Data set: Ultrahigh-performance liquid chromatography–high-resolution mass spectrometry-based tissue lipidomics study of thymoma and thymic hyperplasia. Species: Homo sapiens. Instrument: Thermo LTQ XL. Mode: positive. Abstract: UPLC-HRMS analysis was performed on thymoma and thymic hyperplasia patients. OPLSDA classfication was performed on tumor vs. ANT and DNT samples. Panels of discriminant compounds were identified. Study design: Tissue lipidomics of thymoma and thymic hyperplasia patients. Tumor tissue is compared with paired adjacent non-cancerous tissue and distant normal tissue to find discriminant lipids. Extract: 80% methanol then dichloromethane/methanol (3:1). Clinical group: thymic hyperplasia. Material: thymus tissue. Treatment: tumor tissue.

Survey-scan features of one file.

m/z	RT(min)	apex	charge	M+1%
786.215	9.52	4.5e3	-	-
787.873	9.52	4.3e3	-	-
786.123	9.52	3.7e3	-	-
175.163	9.52	3.3e3	-	-
902.565	9.53	2.9e4	1	49
787.561	9.53	2.8e4	1	34
786.355	9.53	6.6e3	2	98
787.782	9.53	6.3e3	1	59
821.578	9.53	6.1e3	2	153
786.965	9.53	3.9e3	-	-
805.572	9.53	3.2e3	2	97
787.693	9.55	9.8e3	-	-
196.778	9.55	9.5e3	-	-
787.711	9.55	7.7e3	1	77
786.327	9.55	6.8e3	2	142
786.346	9.55	6.2e3	2	115
787.792	9.55	5.7e3	1	65
786.176	9.55	4.9e3	-	-
786.147	9.55	3.5e3	-	-
786.391	9.57	1.2e4	3	111
970.553	9.57	1.1e4	1	49
841.574	9.57	9.8e3	-	-
786.806	9.57	9.5e3	1	63
788.554	9.57	8.2e3	-	-
786.363	9.57	7.7e3	3	220
787.479	9.57	7.6e3	3	78
787.758	9.57	6.6e3	1	54
824.553	9.57	5.7e3	1	41
786.309	9.57	5.0e3	1	69
785.603	9.57	4.9e3	2	94
789.545	9.57	3.8e3	-	-
787.902	9.57	3.7e3	-	-
785.889	9.57	3.5e3	3	132
787.018	9.57	3.3e3	3	104
786.660	9.58	3.3e4	-	-
786.421	9.58	1.2e4	3	112
786.239	9.58	5.9e3	-	-
786.221	9.58	4.1e3	-	-
786.106	9.58	3.9e3	-	-
787.888	9.58	3.6e3	-	-
789.182	9.58	3.5e3	-	-
787.849	9.58	3.4e3	-	-
787.579	9.60	4.7e4	1	20
592.563	9.60	8.1e3	-	-
1036.545	9.60	6.4e3	1	42
786.272	9.60	5.7e3	-	-
786.936	9.60	5.3e3	2	111
990.539	9.60	4.0e3	-	-
789.492	9.60	3.5e3	-	-
787.050	9.60	3.4e3	3	119
840.571	9.62	2.5e4	-	-
786.513	9.62	2.1e4	-	-
786.679	9.62	2.0e4	-	-
196.652	9.62	1.8e4	2	20
786.462	9.62	1.6e4	1	43
786.743	9.62	1.3e4	1	58
786.447	9.62	1.3e4	1	55
198.677	9.62	9.8e3	-	-
786.767	9.62	9.5e3	1	49
273.493	9.62	9.1e3	-	-
786.396	9.62	8.7e3	3	159
786.924	9.62	6.3e3	-	-
786.855	9.62	5.8e3	2	68
786.872	9.62	5.2e3	-	-
577.490	9.62	4.7e3	-	-
178.036	9.62	4.1e3	-	-
786.136	9.62	4.0e3	-	-
158.117	9.62	3.9e3	-	-
916.618	9.62	3.5e3	-	-
966.637	9.62	3.2e3	-	-
787.547	9.63	1.2e4	-	-
942.558	9.63	7.2e3	1	69
786.245	9.63	4.6e3	-	-
786.261	9.63	4.3e3	1	71
196.788	9.65	1.3e4	-	-
794.698	9.65	6.1e3	-	-
786.329	9.65	5.3e3	2	115
904.571	9.65	5.0e3	-	-
151.061	9.65	3.9e3	-	-
787.144	9.65	3.8e3	-	-
973.785	9.65	3.4e3	-	-
787.160	9.65	3.1e3	-	-
787.243	9.66	4.9e3	2	152
824.611	9.66	3.7e3	-	-
786.997	9.66	3.5e3	-	-
745.619	9.68	8.0e3	-	-
788.537	9.68	7.5e3	-	-
768.487	9.68	5.6e3	-	-
502.313	9.68	3.8e3	-	-
786.722	9.70	8.6e3	-	-
806.505	9.70	3.4e3	-	-
541.536	9.71	5.1e3	-	-
618.092	9.71	3.5e3	-	-
748.584	9.73	6.4e4	1	33
728.601	9.73	1.2e4	1	50
773.658	9.73	4.3e3	-	-
973.497	9.73	4.1e3	-	-
686.570	9.75	1.2e4	1	35
790.531	9.75	1.0e4	1	62
658.538	9.75	1.0e4	1	48
786.521	9.75	9.7e3	-	-
884.518	9.75	8.5e3	1	67
796.570	9.75	6.8e3	-	-
856.523	9.75	6.7e3	1	38
944.751	9.75	4.2e3	1	71
540.533	9.76	1.1e4	-	-
758.603	9.76	8.9e3	1	40
762.644	9.76	5.0e3	1	49
786.452	9.76	4.5e3	-	-
684.553	9.76	4.4e3	1	47
769.601	9.76	4.2e3	-	-
768.627	9.76	3.9e3	-	-
192.141	9.76	3.8e3	-	-
768.455	9.76	3.4e3	-	-
768.520	9.78	1.1e4	1	53
660.553	9.78	8.6e3	-	-
644.594	9.78	6.6e3	-	-
768.508	9.78	5.8e3	1	54
820.617	9.78	5.6e3	-	-
787.555	9.78	5.5e3	-	-
1166.772	9.78	5.5e3	1	60
585.589	9.78	5.0e3	-	-
198.682	9.78	4.8e3	-	-
906.499	9.78	4.0e3	-	-
795.568	9.80	3.3e4	-	-
688.585	9.80	1.1e4	1	48
611.183	9.80	8.3e3	-	-
769.588	9.80	7.0e3	-	-
972.491	9.80	6.2e3	-	-
794.696	9.81	3.8e3	-	-
111.055	9.83	3.5e3	-	-
146.164	9.83	3.3e3	-	-
196.782	9.85	7.3e3	-	-
682.360	9.85	4.7e3	-	-
906.255	9.85	3.3e3	-	-
627.513	9.86	4.0e3	-	-
882.602	9.86	3.8e3	1	56
796.617	9.88	1.7e4	1	53
784.582	9.88	1.0e4	1	48
712.584	9.88	8.9e3	1	47
304.299	9.88	5.5e3	-	-
624.553	9.88	4.4e3	-	-
970.767	9.88	3.5e3	-	-
174.127	9.90	4.0e3	-	-
359.370	9.90	3.8e3	-	-
776.613	9.92	1.6e4	1	56
733.620	9.94	4.7e4	1	33
822.632	9.94	5.4e3	1	51
786.566	9.95	6.4e3	-	-
768.520	9.95	3.5e3	-	-
150.112	9.97	6.7e3	-	-
640.621	9.97	4.7e3	-	-
972.782	9.99	5.0e3	-	-
826.629	9.99	3.4e3	1	60
650.569	10.01	3.3e3	-	-
718.571	10.03	1.5e4	1	43
113.107	10.05	6.8e4	-	-
168.122	10.05	8.3e3	-	-
198.676	10.05	5.1e3	-	-
776.555	10.07	3.3e3	-	-
464.371	10.08	3.3e3	-	-
752.555	10.12	4.7e3	-	-
684.129	10.14	4.1e3	-	-
770.566	10.16	2.1e4	1	44
522.594	10.16	7.4e3	1	42
684.080	10.16	3.2e3	-	-
836.613	10.17	3.3e4	1	36
838.628	10.17	1.3e4	-	-
684.165	10.17	1.1e4	1	54
196.788	10.17	1.0e4	-	-
744.588	10.17	9.1e3	-	-
716.232	10.17	9.0e3	-	-
684.268	10.17	6.7e3	-	-
167.154	10.17	3.7e3	-	-
684.181	10.19	2.1e4	-	-
685.232	10.19	1.4e4	-	-
684.258	10.19	1.0e4	1	58
684.156	10.19	8.5e3	-	-
196.786	10.19	7.7e3	-	-
273.493	10.19	6.9e3	-	-
684.276	10.19	4.5e3	-	-
767.534	10.19	4.2e3	-	-
744.598	10.19	3.8e3	-	-
745.529	10.19	3.2e3	-	-
748.582	10.21	6.6e4	1	33
171.303	10.21	4.1e3	-	-
744.510	10.21	4.1e3	1	55
552.532	10.21	3.8e3	-	-
603.504	10.22	5.7e3	-	-
198.681	10.22	5.4e3	-	-
171.053	10.22	5.4e3	-	-
794.713	10.22	3.7e3	-	-
882.500	10.22	3.7e3	-	-
605.523	10.22	3.6e3	-	-
685.125	10.22	3.4e3	-	-
171.552	10.22	3.3e3	-	-
740.263	10.24	1.3e4	1	58
686.230	10.24	1.2e4	1	40
196.790	10.24	8.8e3	-	-
766.532	10.24	8.4e3	-	-
860.518	10.24	7.9e3	1	43
745.589	10.24	6.3e3	-	-
948.491	10.24	5.1e3	1	58
965.778	10.24	3.6e3	-	-
717.226	10.24	3.5e3	-	-
832.523	10.24	3.4e3	1	70
584.559	10.24	3.2e3	-	-
684.173	10.26	1.9e4	1	55
684.226	10.26	1.6e4	-	-
685.177	10.26	1.4e4	-	-
685.266	10.26	6.8e3	-	-
690.191	10.26	6.1e3	1	40
686.264	10.26	5.1e3	-	-
603.494	10.26	4.7e3	1	58
604.508	10.26	4.1e3	-	-
686.133	10.26	3.9e3	-	-
198.683	10.26	3.4e3	-	-
790.609	10.26	3.2e3	-	-
745.617	10.27	2.6e4	1	41
839.631	10.27	8.1e3	-	-
218.060	10.27	3.7e3	-	-
812.682	10.27	3.2e3	-	-
744.578	10.29	1.3e4	1	43
816.571	10.29	1.1e4	1	49
429.235	10.29	4.0e3	-	-
785.650	10.31	3.3e3	-	-
132.101	10.33	6.8e4	-	-
791.580	10.33	4.5e3	-	-
605.512	10.33	3.3e3	-	-
792.563	10.34	2.3e4	1	19
685.222	10.34	1.9e4	-	-
686.219	10.34	1.5e4	1	48
812.641	10.34	1.2e4	1	57
686.181	10.34	1.1e4	1	36
812.585	10.34	9.9e3	1	38
790.580	10.34	5.5e3	-	-
331.339	10.34	4.3e3	-	-
745.531	10.34	3.7e3	-	-
790.532	10.34	3.6e3	-	-
198.675	10.36	3.9e3	-	-
835.613	10.38	5.4e3	-	-
603.511	10.38	3.5e3	-	-
877.546	10.40	5.7e3	-	-
777.644	10.40	3.1e3	-	-
145.169	10.41	6.6e4	-	-
159.149	10.41	3.8e3	-	-
797.648	10.43	6.2e3	1	54
685.180	10.43	3.3e3	-	-
824.611	10.47	6.6e3	1	43
146.173	10.47	3.6e3	-	-
720.610	10.47	3.2e3	-	-
772.638	10.49	3.2e3	-	-
628.548	10.50	3.5e3	-	-
802.629	10.52	1.1e4	1	51
830.678	10.54	6.9e3	1	29
112.075	10.54	5.0e3	-	-
771.634	10.56	7.0e3	-	-
746.633	10.56	4.2e3	-	-
128.070	10.56	3.8e3	-	-
550.626	10.58	6.0e3	-	-
829.675	10.60	1.2e4	-	-
113.107	10.61	6.9e4	-	-
123.091	10.61	4.8e3	-	-
662.569	10.63	1.0e4	1	44
171.185	10.63	3.2e3	-	-
634.537	10.65	5.2e3	1	40
778.571	10.65	5.1e3	-	-
754.571	10.67	1.4e4	1	50
325.219	10.67	4.1e3	-	-
746.636	10.69	5.1e3	1	47
480.306	10.71	5.8e3	-	-
810.597	10.71	5.7e3	-	-
356.939	10.71	3.2e3	-	-
734.567	10.73	2.5e4	1	32
196.791	10.73	6.0e3	-	-
585.526	10.73	3.6e3	-	-
688.585	10.74	2.1e4	1	39
660.553	10.74	1.2e4	1	37
822.633	10.74	8.4e3	1	36
770.599	10.74	4.0e3	-	-
612.554	10.76	3.6e4	1	34
502.290	10.76	8.7e3	1	31
113.107	10.78	7.0e4	-	-
780.587	10.78	3.1e3	-	-
774.623	10.80	8.3e3	-	-
596.612	10.80	3.1e3	-	-
794.566	10.82	2.2e4	1	42
584.522	10.82	9.5e3	-	-
159.149	10.82	3.2e3	-	-
111.091	10.84	4.7e4	-	-
212.149	10.88	6.1e3	-	-
714.599	10.88	5.7e3	-	-
686.567	10.88	3.5e3	-	-
274.274	10.89	3.0e4	-	-
184.180	10.89	9.7e3	-	-
198.682	10.89	3.6e3	-	-
384.934	10.91	9.3e3	-	-
800.613	10.95	2.6e4	1	41
168.122	10.95	9.5e3	-	-
196.790	10.99	5.7e3	-	-
848.648	10.99	3.9e3	-	-
842.667	11.01	1.1e4	1	44
464.371	11.01	4.3e3	-	-
139.049	11.01	3.9e3	-	-
113.107	11.03	6.9e4	-	-
752.556	11.03	2.6e4	1	42
115.122	11.04	5.5e4	-	-
702.540	11.06	1.2e4	-	-
623.613	11.06	3.9e3	-	-
550.553	11.08	1.8e4	1	31
595.611	11.08	7.2e3	-	-
182.164	11.08	6.7e3	-	-
324.216	11.12	3.2e4	-	-
139.122	11.12	2.2e4	-	-
703.543	11.12	4.8e3	-	-
622.610	11.14	8.5e3	-	-
732.550	11.14	7.8e3	1	35
136.061	11.14	7.0e3	-	-
114.110	11.14	3.6e3	-	-
798.633	11.16	6.0e3	-	-
948.782	11.16	3.4e3	-	-
782.566	11.19	3.4e3	-	-
167.012	11.25	9.6e3	-	-
198.683	11.25	4.0e3	-	-
615.493	11.27	1.1e4	1	41
775.645	11.29	3.2e3	-	-
478.290	11.31	1.0e4	-	-
111.091	11.33	5.1e4	-	-
119.089	11.33	3.6e3	-	-
378.999	11.34	4.9e3	-	-
631.467	11.34	4.9e3	1	38
196.786	11.36	5.6e3	-	-
663.474	11.36	4.7e3	-	-
641.578	11.38	4.1e3	-	-
100.075	11.40	5.4e3	-	-
126.054	11.42	8.1e3	-	-
122.096	11.42	5.5e3	-	-
641.508	11.44	1.2e4	1	35
704.555	11.46	5.7e3	-	-
688.605	11.46	5.7e3	1	46
664.569	11.46	5.0e3	-	-
664.560	11.46	4.0e3	-	-
689.490	11.46	3.8e3	1	63
657.483	11.47	5.6e3	-	-
826.673	11.49	4.9e3	1	63
636.577	11.51	5.8e3	-	-
692.615	11.51	5.8e3	-	-
102.125	11.51	4.1e3	-	-
754.572	11.57	1.4e4	1	41
780.586	11.57	5.4e3	1	71
638.558	11.61	1.2e4	-	-
113.107	11.63	6.8e4	-	-
196.788	11.63	5.6e3	-	-
246.242	11.63	3.6e3	-	-
728.556	11.64	2.1e4	1	39
762.574	11.68	7.1e3	-	-
762.563	11.68	5.1e3	-	-
198.683	11.70	4.3e3	-	-
196.790	11.72	5.6e3	-	-
566.549	11.74	4.3e4	1	26
611.606	11.74	1.1e4	1	44
759.666	11.74	5.3e3	-	-
275.277	11.74	3.8e3	-	-
759.615	11.75	6.3e3	1	36
784.580	11.75	3.5e3	-	-
829.597	11.77	7.1e3	1	39
762.623	11.79	6.8e3	1	42
690.600	11.79	5.7e3	1	50
273.493	11.79	4.3e3	-	-
788.586	11.83	1.7e4	-	-
662.569	11.83	6.7e3	-	-
946.767	11.83	6.5e3	-	-
864.644	11.83	5.4e3	1	63
788.568	11.84	1.1e4	1	76
974.798	11.84	7.4e3	1	74
196.794	11.84	7.3e3	-	-
881.627	11.84	5.6e3	-	-
759.677	11.84	4.3e3	1	47
811.711	11.84	3.9e3	-	-
198.686	11.84	3.9e3	-	-
781.616	11.84	3.3e3	1	59
788.559	11.88	9.6e3	1	49
904.581	11.88	9.4e3	1	57
788.682	11.88	9.3e3	1	62
788.546	11.88	8.5e3	1	45
788.698	11.88	6.4e3	1	45
788.464	11.88	3.9e3	3	74
663.572	11.88	3.1e3	-	-
197.156	11.90	5.6e3	-	-
947.769	11.90	5.0e3	-	-
810.594	11.91	1.3e4	1	47
196.791	11.91	8.2e3	-	-
839.630	11.93	7.4e3	-	-
972.568	11.93	3.3e3	-	-
788.663	11.95	1.3e4	1	49
876.586	11.95	4.0e3	-	-
972.782	11.95	3.7e3	-	-
833.645	11.95	3.3e3	-	-
788.653	11.97	2.4e4	1	60
788.577	11.97	1.8e4	1	63
